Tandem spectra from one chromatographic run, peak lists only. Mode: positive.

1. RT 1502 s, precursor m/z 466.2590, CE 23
++++ (over 50%): 202.0775
+++ (20 to 50%): 63.9135, 106.8698, 196.0334, 203.0811, 210.7671, 386.6915

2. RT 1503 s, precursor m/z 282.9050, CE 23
++++ (over 50%): 202.0779
+++ (20 to 50%): 49.9997, 88.9781, 103.9674, 107.1116, 126.1005, 168.0139

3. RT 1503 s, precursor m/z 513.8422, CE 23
++++ (over 50%): 202.0777
+++ (20 to 50%): 112.0876, 181.1208, 197.0342, 231.2493, 340.2681

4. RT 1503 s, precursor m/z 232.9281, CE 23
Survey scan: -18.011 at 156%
++++ (over 50%): 202.0782
+++ (20 to 50%): 110.9978, 170.8647
++ (5 to 20%): 222.1277, 232.9285

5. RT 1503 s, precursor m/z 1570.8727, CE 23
++++ (over 50%): 202.0784
+++ (20 to 50%): 203.0861, 340.8812, 381.4370, 467.0843, 469.6772, 471.8796, 734.4871, 737.4782, 785.9641, 901.1863, 1076.4478
++ (5 to 20%): 688.7225

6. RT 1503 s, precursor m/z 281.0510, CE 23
++++ (over 50%): 202.0775, 281.0511
+++ (20 to 50%): 60.9058, 72.9601, 112.1261, 139.9196, 150.0322, 203.0845

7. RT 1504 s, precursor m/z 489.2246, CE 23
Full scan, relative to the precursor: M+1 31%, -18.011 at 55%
++++ (over 50%): 489.2249
+++ (20 to 50%): 202.0781
++ (5 to 20%): 104.0337, 115.9645, 130.9411, 190.1117, 259.0271, 327.1213

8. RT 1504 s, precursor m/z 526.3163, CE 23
++++ (over 50%): 202.0780
++ (5 to 20%): 154.9298, 253.1416, 326.9334, 457.1778, 472.8875

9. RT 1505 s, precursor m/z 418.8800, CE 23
++++ (over 50%): 202.0775
+++ (20 to 50%): 302.0190, 350.8923, 353.3446, 366.4004
++ (5 to 20%): 55.9345, 190.1705, 351.8581, 416.6993

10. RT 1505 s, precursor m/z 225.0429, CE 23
++++ (over 50%): 202.0780, 225.0434
+++ (20 to 50%): 62.9887, 104.9210, 154.1776, 171.2065

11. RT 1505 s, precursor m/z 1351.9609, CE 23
++++ (over 50%): 202.0781
+++ (20 to 50%): 164.8812, 395.2462, 624.2975, 745.1403, 893.6205

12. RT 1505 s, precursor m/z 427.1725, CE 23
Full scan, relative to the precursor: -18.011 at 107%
++++ (over 50%): 202.0783, 427.1710
+++ (20 to 50%): 78.9449, 161.1481, 175.0189, 216.7875
++ (5 to 20%): 65.9547, 81.8932, 196.9696, 221.0854

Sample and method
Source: Homo sapiens
Mass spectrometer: Thermo Orbitrap Exploris 240
Study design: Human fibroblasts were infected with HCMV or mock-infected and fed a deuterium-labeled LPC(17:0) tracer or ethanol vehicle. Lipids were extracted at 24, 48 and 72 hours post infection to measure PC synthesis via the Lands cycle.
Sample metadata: treatment: HCMV infection (TB40/E-GFP); time: 24 hours post infection; strain: HFF-hTERT fibroblasts; material: cultured fibroblast cells; sample source: Primary human fibroblast cells (HFF)
Dataset: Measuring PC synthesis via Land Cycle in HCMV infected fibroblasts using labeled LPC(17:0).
